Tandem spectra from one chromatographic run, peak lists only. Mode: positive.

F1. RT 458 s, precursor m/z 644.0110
520.5021|9999,518.4869|6435,502.4924|5385,325.2020|3774,521.5068|3549,519.4912|3423,500.4758|3337,522.5182|2837
262.2380|2780,503.4940|2668,644.0108|2553,264.2509|2032,327.2111|1799,501.4811|1693,280.2504|1355,339.1812|1136
372.8938|1094,627.5224|804,304.9019|741,281.2518|677,263.2343|670,328.2193|663

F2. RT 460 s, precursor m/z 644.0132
520.5068|9999,502.4925|8266,518.4892|5903,519.4963|4841,522.5184|4331,325.2021|3762,521.5064|3657,500.4765|3608
262.2373|3188,264.2528|3139,503.4933|2319,644.0081|1841,501.4817|1809,280.2484|1557,523.5275|1355,326.2025|1200
265.2586|973,301.2148|957,641.4099|860,625.5133|827,627.5219|746,405.1884|705

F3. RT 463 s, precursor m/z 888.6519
888.6514|9999,520.5054|5810,482.3576|4582,104.0747|4255,184.0505|3364,510.3867|2885,502.4948|1578,368.0395|1550
518.4893|1505,521.5073|1135,701.6060|1055,350.0290|1044,511.3896|1009,870.6385|992,503.5045|971,519.4939|884
264.2550|726,483.3558|660,886.6243|649,500.4752|615,522.5157|590,397.2362|566

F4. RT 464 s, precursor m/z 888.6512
888.6512|9999,520.5045|5253,104.0746|5219,184.0519|3945,482.3556|2883,502.4899|2651,510.3923|2480,521.5099|2250
518.4836|1404,503.4994|1219,870.6384|1153,701.6124|1048,702.6137|1003,264.2508|916,368.0428|912,483.3574|892
519.4911|892,207.9784|881,886.6205|839,500.4734|815,587.5551|794,511.3921|700

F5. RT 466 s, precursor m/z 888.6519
888.6508|9999,104.0742|4726,520.5069|3562,482.3565|2905,184.0508|2715,510.3887|2524,502.4930|1859,368.0402|1202
350.0254|969,483.3552|962,511.3958|856,521.5083|841,701.6027|809,870.6443|760,818.6174|691,803.5366|668
518.4884|607,280.2508|555,886.6270|549,503.5057|540,500.4842|538,587.5699|523

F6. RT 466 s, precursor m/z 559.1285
559.1287|9999,184.0462|95,376.2950|88,354.3454|83

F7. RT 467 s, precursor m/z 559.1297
559.1285|9999,357.0626|138,225.0220|66,158.9373|53

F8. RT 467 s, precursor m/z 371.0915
284.9963|9999,266.9827|6708,299.0491|5556,285.9963|3425,73.0094|3166,303.0093|2585,268.9674|2473,281.0376|2420
286.9933|1527,225.0216|1493,283.0171|1462,355.0606|1299,267.9873|1199,91.0215|1169,149.0193|1110,301.0490|964
132.9844|787,304.0138|734,269.9631|687,265.0027|599,368.4079|587,270.9602|570

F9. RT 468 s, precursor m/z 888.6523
888.6506|9999,104.0746|3798,520.5051|3618,510.3885|2990,482.3542|2372,184.0511|2252,521.5071|1806,502.4950|1372
368.0394|1105,264.2521|1012,701.6092|921,518.4866|856,870.6460|786,350.0299|745,511.3888|630,86.0611|625
397.2302|610,759.5206|569,503.4961|545,587.5405|545,500.4758|516,819.6098|513

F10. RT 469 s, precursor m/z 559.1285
559.1289|9999,503.1138|108

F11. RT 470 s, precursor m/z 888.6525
888.6516|9999,520.5057|3867,510.3873|3366,104.0747|3230,482.3562|3066,184.0507|2201,521.5071|1567,502.4915|1459
701.6119|1291,871.6422|1053,870.6371|981,368.0400|876,886.6256|876,544.3154|858,587.5470|795,518.4909|778
483.3542|735,511.3906|712,350.0309|652,105.0759|649,503.4925|592,397.2383|559

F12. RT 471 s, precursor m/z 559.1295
559.1288|9999,226.9350|504,223.0485|478,357.0503|368,80.9096|351

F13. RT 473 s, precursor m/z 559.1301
559.1294|9999,288.9055|536,81.0358|489,503.3386|454

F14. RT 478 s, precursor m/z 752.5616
361.2642|9999,184.0512|5224,362.2666|2602,307.2888|2324,392.2812|2220,752.5629|1881,269.2137|1811,186.0557|1623
185.0518|1443,611.5466|1284,294.3058|1145,203.1602|1069,226.9338|1034,613.5527|944,321.3068|867,330.2665|763
709.5300|721,247.2233|652,466.3211|638,175.1255|576,363.2728|576,185.1097|562

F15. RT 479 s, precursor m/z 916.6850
916.6826|9999,510.3891|5307,184.0497|2619,104.0740|2113,511.3890|1938,548.5361|1334,655.5673|857,898.6572|799
899.6844|661,549.5425|644,305.9665|604,546.5149|604,572.3487|596,625.2136|579,226.9363|510,493.3826|408
914.6004|404,368.0512|400,828.5641|400,531.5239|375,185.0550|371,325.1950|367

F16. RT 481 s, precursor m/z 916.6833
916.6823|9999,510.3899|5908,104.0742|3872,184.0507|2539,511.3947|1758,368.0367|1095,898.6849|987,548.5347|970
912.7108|801,549.5410|771,655.5676|719,914.6470|654,899.6927|576,86.0623|563,827.5566|550,185.0567|485
550.5580|472,547.5173|433,885.5560|407,305.9678|394,528.5184|394,625.2064|390

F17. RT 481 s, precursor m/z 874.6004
207.9784|9999,874.5987|3098,667.6070|1876,686.6153|1825,184.0505|1743,787.5583|1402,668.6005|1143,685.6124|1135
689.5837|1053,687.6165|867,818.6094|755,85.0663|677,120.9361|677,690.5881|604,872.6146|569,429.2614|552
425.2997|513,109.9894|470,871.5701|440,788.5750|436,360.2863|414,813.5867|410

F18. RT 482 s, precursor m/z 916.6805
916.6842|9999,104.0744|5131,510.3893|4809,184.0509|2827,548.5382|1225,572.3454|1077,546.5287|958,511.3931|901
368.0446|839,914.6545|829,831.5355|820,512.3895|687,625.2233|687,898.6879|638,530.5381|624,885.5425|596
549.5434|577,587.5469|562,897.5688|534,305.9667|496,782.5540|462,591.3648|434

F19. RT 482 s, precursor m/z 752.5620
361.2644|9999,184.0506|6474,392.2837|1966,362.2643|1867,307.2885|1505,611.5370|1439,393.2892|978,321.3022|879
612.5461|857,203.1606|796,95.0508|780,185.0556|742,105.0404|670,710.5266|637,709.5067|588,171.0941|555
201.1439|544,448.3122|538,133.0705|483,149.1104|445,119.0542|434,645.2613|434

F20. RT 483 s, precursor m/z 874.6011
207.9781|9999,874.5969|3828,667.6036|3725,686.6216|2268,668.6047|1755,685.6163|1184,787.5695|997,818.6049|951
184.0499|873,687.6265|814,155.1534|699,689.5824|622,120.9369|572,113.1019|549,872.6474|549,760.5389|503
169.1733|485,447.2870|466,179.1192|462,360.2927|462,688.6191|434,447.3262|430

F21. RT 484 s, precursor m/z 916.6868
916.6833|9999,104.0747|4541,510.3854|4087,184.0505|3437,548.5358|1734,511.3897|1577,898.6723|1089,625.2187|1020
530.5319|715,572.3538|671,305.9693|654,207.9790|593,549.5407|558,914.6669|553,226.9298|510,546.5295|471
886.5680|440,185.0520|418,774.5344|418,913.7147|410,587.5440|405,827.5688|396

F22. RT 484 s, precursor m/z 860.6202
860.6194|9999,104.0746|6113,482.3536|3645,184.0513|3474,483.3575|2754,842.6019|1083,464.3490|726,544.3232|660
731.5242|621,673.5909|572,484.3736|566,322.3141|544,447.2725|467,357.1639|412,425.3159|396,429.2657|385
602.5799|385,154.9836|363

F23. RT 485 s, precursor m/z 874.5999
207.9782|9999,874.6025|4118,686.6097|1972,667.6060|1843,685.6160|1405,184.0494|1308,668.6089|1153,787.5664|1149
689.5928|1035,818.6102|922,687.6239|850,359.2867|791,175.1243|682,872.6473|580,85.0666|555,688.6435|467
760.5419|446,872.5805|442,71.0463|438,790.5754|425,788.5530|417,113.1018|400

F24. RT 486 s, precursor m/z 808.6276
184.0509|9999,808.6337|1110,667.6057|1022,196.0504|909,185.0513|753,668.6143|514,416.3217|265,415.3113|230
806.7036|230,669.6077|223,392.2762|212,369.3443|205

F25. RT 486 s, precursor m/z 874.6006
207.9778|9999,874.6039|3942,686.6201|3029,667.5999|2541,184.0509|1463,685.6181|1311,668.6055|1174,689.5872|997
687.6090|953,690.5914|804,787.5625|796,788.5671|788,415.3199|663,819.6003|623,120.9361|559,813.5779|527
86.0612|454,309.3088|398,328.3181|378,818.5947|362,155.1506|358,760.5447|358

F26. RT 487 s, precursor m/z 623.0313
623.0309|9999,540.0034|8984,477.9851|3890,558.0146|3188,393.9629|2112,475.9884|1965,455.9809|1883,413.9690|1251
331.9424|1223,415.9659|1206,541.0076|921,351.9491|777,289.9292|646,457.9764|582,353.9459|476,395.9583|431
290.9149|399,291.9237|391,269.9200|377,125.9612|368

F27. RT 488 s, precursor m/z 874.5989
207.9781|9999,874.6022|3628,667.6041|3466,686.6183|3374,685.6134|2246,184.0508|1439,787.5513|1247,668.6135|1238
690.5872|1023,689.5861|942,788.5736|841,687.6306|746,818.6070|746,415.3197|621,169.1693|583,154.9830|578
693.5949|468,789.5426|406,179.0859|392,429.2629|382,872.5749|382,353.3039|373

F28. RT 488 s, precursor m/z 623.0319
623.0314|9999,540.0037|8815,477.9840|3352,558.0154|3021,393.9614|2249,455.9818|1879,475.9884|1846,415.9650|1431
413.9685|1327,331.9418|1011,541.0073|924,351.9496|843,457.9783|708,289.9302|578,353.9461|508,269.9209|460
478.9848|406,291.9258|402,559.0180|395,290.9133|375,329.9467|375,395.9585|374

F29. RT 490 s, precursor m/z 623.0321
623.0316|9999,540.0035|8846,477.9850|3405,558.0157|2707,393.9619|1981,455.9811|1784,475.9905|1764,415.9653|1174
541.0060|1022,413.9702|996,331.9432|940,351.9490|754,457.9797|568,289.9288|492,353.9465|402,373.9549|391
287.9350|358

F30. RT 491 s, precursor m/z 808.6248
184.0505|9999,667.6023|1816,185.0529|1420,808.6278|1175,196.0521|1113,668.6071|732,806.6937|379,124.9726|313
127.1179|240,169.1689|237,98.0635|235,85.0668|220,184.8716|203,415.3153|201

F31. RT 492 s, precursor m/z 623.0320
623.0321|9999,540.0038|8998,477.9849|3099,558.0152|2885,393.9625|1860,475.9896|1772,455.9815|1475,413.9696|1304
331.9424|1067,415.9663|1058,541.0068|941,351.9490|747,457.9787|495,289.9289|420,395.9583|384

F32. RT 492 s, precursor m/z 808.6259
184.0502|9999,667.6056|1802,185.0517|1044,668.6146|773,196.0522|431,806.6833|272,415.3108|247,175.1255|229
113.1000|207

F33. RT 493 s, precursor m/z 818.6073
759.5300|9999,818.6098|6762,760.5345|5302,146.9551|5263,184.0517|5029,635.5391|3435,761.5417|3134,636.5416|2461
210.0672|2135,614.5657|1651,613.5661|1351,815.6115|1101,816.6680|859,112.0845|792,86.0619|784,631.5222|709
185.0552|701,85.0646|692,205.9992|692,322.8782|692,128.1132|684,816.6133|651

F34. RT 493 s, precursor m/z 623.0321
623.0314|9999,540.0035|8439,477.9848|3415,558.0142|2796,475.9895|1848,393.9632|1763,455.9805|1516,413.9690|1096
415.9654|1032,541.0065|873,331.9426|872,351.9513|662,289.9290|643,457.9782|504,269.9218|380,287.9334|376
290.9120|374,395.9605|362

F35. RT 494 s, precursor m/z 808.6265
184.0511|9999,667.6034|1138,196.0537|1041,668.6167|915,185.0568|651,808.6290|649,415.3123|283,169.1710|259
146.9567|254,669.6057|225,124.9705|218

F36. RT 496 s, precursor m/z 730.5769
321.3034|9999,184.0519|6825,325.2599|3859,322.3084|1920,406.2988|1876,728.6027|1204,326.2656|1128,184.8692|989
339.2766|970,251.2183|887,154.9847|785,308.3176|646,294.2675|633,590.5634|633,233.2081|615,383.3694|589
95.0526|507,589.5585|494,93.0361|450,282.8816|444,589.5172|444,235.2241|431

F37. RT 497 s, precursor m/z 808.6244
184.0509|9999,667.6011|1522,196.0528|1341,668.6118|1310,808.6245|1132,243.1927|416,806.7079|374,669.6066|355
415.3282|353,185.0537|345,385.3174|335,113.1043|282,806.6716|230,86.0617|227,171.0920|227,107.0537|222
99.0816|214

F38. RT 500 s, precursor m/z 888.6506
888.6495|9999,104.0746|5971,184.0500|3474,482.3563|3349,520.5064|2307,701.6111|2224,510.3881|2149,483.3570|1326
511.3916|1095,702.6120|1070,759.5311|1063,502.4926|947,886.6283|911,521.5087|905,464.3383|846,870.6375|840
503.5063|818,518.4945|727,368.0450|724,519.4915|688,375.2817|579,350.0269|572

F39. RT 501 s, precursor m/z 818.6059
759.5325|9999,818.6085|7582,184.0501|6889,760.5417|3623,146.9549|3269,635.5382|2956,761.5532|2207,210.0684|1410
636.5402|1197,613.5688|950,637.5496|920,128.1132|796,762.5451|790,763.5555|720,614.5637|696,690.4407|696
226.9357|537,816.5961|531,708.6611|513,815.6128|472,624.5803|407

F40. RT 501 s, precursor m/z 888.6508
888.6498|9999,104.0744|5112,184.0516|4970,482.3542|3322,510.3873|2402,520.5102|2018,701.6094|1872,483.3568|1160
511.3901|1125,518.4870|1100,502.4903|1041,521.5227|829,702.6122|750,703.6124|738,368.0479|719,519.4969|700
870.6361|697,207.9781|643,683.5958|586,760.5375|583,759.5223|571,886.6315|539

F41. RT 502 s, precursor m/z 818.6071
759.5336|9999,184.0497|7636,818.6077|7289,760.5397|5995,146.9549|2837,636.5433|2676,761.5491|2229,613.5682|1880
210.0672|1754,635.5375|1719,86.0615|1300,615.5712|1104,762.5610|782,815.6459|650,816.6501|622,141.1353|601
184.8634|566,203.1622|559,109.0687|552,266.0778|545,383.3584|545,85.0634|538

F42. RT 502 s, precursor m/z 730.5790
321.3032|9999,184.0515|9677,325.2625|6362,322.3069|3715,406.2981|1387,185.0557|1356,326.2630|1326,339.2777|1279
310.3009|965,590.5598|881,480.3399|812,308.3142|674,728.6033|674,294.2671|659,280.8808|651,252.8609|644
163.1278|628,589.5183|628,350.7929|559,589.5499|559,393.2874|544,376.2955|529

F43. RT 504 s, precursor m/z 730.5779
321.3032|9999,184.0508|9647,325.2639|5834,406.3000|2717,322.3058|2162,339.2769|1462,326.2657|1304,308.3167|1125
233.2117|817,728.5970|810,346.7812|768,323.3071|707,448.2710|618,320.8467|590,388.9455|563,447.2893|480
95.0520|467,185.0551|460,392.2953|460

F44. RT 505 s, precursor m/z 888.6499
888.6511|9999,104.0754|5659,184.0507|3161,482.3577|2739,510.3905|1712,520.5067|1680,701.6117|1656,502.4984|1257
702.6071|1083,207.9774|911,518.4886|729,818.6109|661,886.6225|644,511.3920|602,871.6452|585,870.6460|574
85.0648|571,820.6255|571,368.0417|546,375.2786|526,522.5172|501,483.3602|473

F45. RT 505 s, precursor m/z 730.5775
321.3030|9999,184.0501|8940,325.2633|4460,322.3086|3884,406.3047|1199,339.2776|1192,184.8641|878,326.2657|864
294.2650|824,308.3172|777,728.6058|750,727.5780|737,384.3578|637,168.0557|623,187.1260|596,340.2797|569
407.3031|569,154.9858|543,124.9691|536,124.0894|522,251.2178|522,383.3624|469

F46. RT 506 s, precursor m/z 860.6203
860.6188|9999,104.0741|6244,482.3571|5703,184.0492|5000,464.3455|1030,483.3569|937,842.6028|844,200.9305|815
544.3091|773,794.6012|737,843.6002|615,790.5784|586,185.0545|558,434.3233|551,375.2589|536,184.8675|529
796.6104|508,321.2929|493,592.8135|472

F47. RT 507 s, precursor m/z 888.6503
888.6528|9999,184.0514|3281,482.3561|2387,104.0744|2385,520.5047|2340,701.6079|1968,502.4957|1412,510.3874|1313
886.6271|1049,511.3977|1001,207.9784|980,518.4901|935,818.6099|871,521.5096|677,871.6431|626,759.5341|620
375.2826|566,368.0428|560,683.5969|531,702.6151|531,820.6055|496,483.3637|483

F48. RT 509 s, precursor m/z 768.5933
184.0509|9999,768.5927|1160,185.0539|1039,709.5105|876,146.9545|392,321.3003|382,710.5238|335,124.9696|314
86.0613|265,104.0726|244,563.5362|236,766.5546|222,585.5109|220

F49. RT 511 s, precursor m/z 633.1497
633.1497|9999,357.0554|275,356.0606|103,355.0632|100,358.0558|89,299.0471|86,301.0445|83,361.0192|74
286.9922|60,184.8631|54,223.0472|54,185.8671|51

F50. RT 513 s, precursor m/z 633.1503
633.1490|9999,184.8653|485,184.0519|374,346.7802|347,327.2151|266,164.8944|245,313.0640|201

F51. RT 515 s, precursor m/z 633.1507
633.1514|9999,184.8681|578,325.2015|381,226.9405|307

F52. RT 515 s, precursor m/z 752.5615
361.2633|9999,184.0500|6806,613.5527|2917,321.3047|2776,392.2839|2595,709.5171|2486,163.9835|2235,307.2859|1905
185.0523|1655,362.2644|1631,203.1591|1294,710.5181|1286,611.5546|1169,119.0542|1161,393.2923|1090,289.2802|863
159.0907|847,309.2998|784,446.7038|784,133.0715|745,293.2682|737,93.0378|706

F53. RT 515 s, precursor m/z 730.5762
184.0517|9999,321.3014|9682,325.2609|5541,322.3078|2788,339.2790|1693,728.6047|1178,233.2068|1009,326.2686|988
406.3025|945,85.0664|854,589.5494|832,587.5475|804,135.0869|798,590.5546|798,447.7047|748,132.0740|727
323.3127|727,308.3127|670,392.2857|614,251.2185|600,311.2408|579,590.5255|565

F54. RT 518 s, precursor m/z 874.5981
207.9770|9999,874.5944|5356,667.6036|3610,686.6172|2566,668.6072|2301,685.6190|1952,689.5910|1505,787.5572|1323
184.0497|1170,818.6131|920,85.0660|864,687.6200|799,120.9366|756,208.9772|646,690.5937|614,788.5491|557
359.2848|539,254.2782|517,872.5762|514,669.6150|500,691.5961|485,179.1239|467

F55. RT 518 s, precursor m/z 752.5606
361.2636|9999,184.0500|8354,392.2829|2993,613.5607|2971,321.3025|2268,611.5352|1808,752.5599|1719,185.0530|1654
709.5120|1606,163.9840|1162,614.5641|1106,307.2853|1074,184.8657|1017,203.1598|976,284.8033|952,362.2659|888
91.0187|823,330.2728|807,294.3013|799,135.0907|791,612.5548|783,615.5563|759

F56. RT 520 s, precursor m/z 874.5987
207.9772|9999,874.5993|4375,667.6049|2524,686.6188|2412,668.6060|1886,689.5877|1644,685.6113|1583,787.5579|1332
184.0485|1265,788.5678|864,687.6237|803,359.2814|602,113.0999|519,99.0841|475,120.9372|437,691.6016|433
872.5908|373,104.0753|360,185.0581|347,433.3253|347,872.6412|344,309.2996|341

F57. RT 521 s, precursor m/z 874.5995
207.9776|9999,874.5972|3654,667.6046|2553,686.6179|2051,668.6078|1734,787.5583|1277,685.6164|1208,184.0512|731
120.9358|717,788.5765|619,689.5878|543,690.5754|513,99.0841|510,128.1216|510,85.0673|485,687.6197|458
707.6034|458,759.5370|439,208.9831|398,872.6138|341,360.2836|338,691.6043|333

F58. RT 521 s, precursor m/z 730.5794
321.3047|9999,184.0514|7465,325.2615|6537,322.3070|3303,728.6052|2029,326.2662|1817,339.2710|1644,406.2996|1207
184.8664|1078,185.0535|980,97.0701|942,392.2812|769,233.2086|709,161.1120|686,251.2223|686,109.0710|679
340.2866|671,384.3687|656,448.2580|641,589.5425|641,85.0666|633,419.2525|596

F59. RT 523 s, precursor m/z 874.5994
207.9777|9999,874.5988|3481,667.6008|2734,686.6183|2383,685.6180|2202,668.6132|1794,120.9360|1326,689.5858|1089
787.5679|1057,687.6243|720,184.0497|705,690.5824|676,359.2825|612,208.9817|562,788.5679|530,429.2600|524
872.6508|515,113.1017|492,691.5969|446,155.1550|390,759.5388|370,341.1982|361

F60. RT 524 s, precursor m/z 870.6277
685.6125|9999,207.9770|9096,686.6188|5424,184.0504|3803,338.3292|2773,667.6041|2715,359.2834|1461,687.6216|1265
668.6063|1233,683.5956|1200,120.9363|1142,179.1182|1078,113.0998|946,169.1699|929,253.2726|914,867.7486|887
870.6253|871,446.3134|866,868.5006|856,416.3159|834,787.5601|834,707.5969|823

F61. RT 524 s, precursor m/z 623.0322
623.0317|9999,540.0037|8443,477.9851|3344,558.0143|2586,475.9914|1787,393.9629|1695,455.9822|1493,413.9689|1150
541.0070|1026,415.9661|961,331.9431|867,351.9505|729,457.9777|421,353.9465|364,559.0171|361,125.9613|352

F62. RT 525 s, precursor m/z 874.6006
207.9774|9999,874.5999|4831,667.6016|2741,686.6185|2322,668.6099|1615,787.5602|1605,685.6110|1512,689.5828|1250
184.0512|1080,687.6217|997,690.5823|842,359.2802|671,208.9803|519,788.5667|504,71.0481|498,813.5764|471
127.1195|465,872.6628|456,691.5894|424,447.2799|415,707.5928|409,120.9350|403

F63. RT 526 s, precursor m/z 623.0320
623.0316|9999,540.0051|7889,477.9852|2656,558.0151|2418,393.9621|1681,455.9818|1425,475.9886|1344,541.0067|1031
415.9654|1001,413.9713|939,331.9420|758,351.9504|621,289.9292|505,457.9793|404,353.9472|357,269.9207|355

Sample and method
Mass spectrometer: maXis
Method: C18 reverse phase, ESI positive, maXis
Run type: blank
Data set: Sarcophyton coral samples from Palau
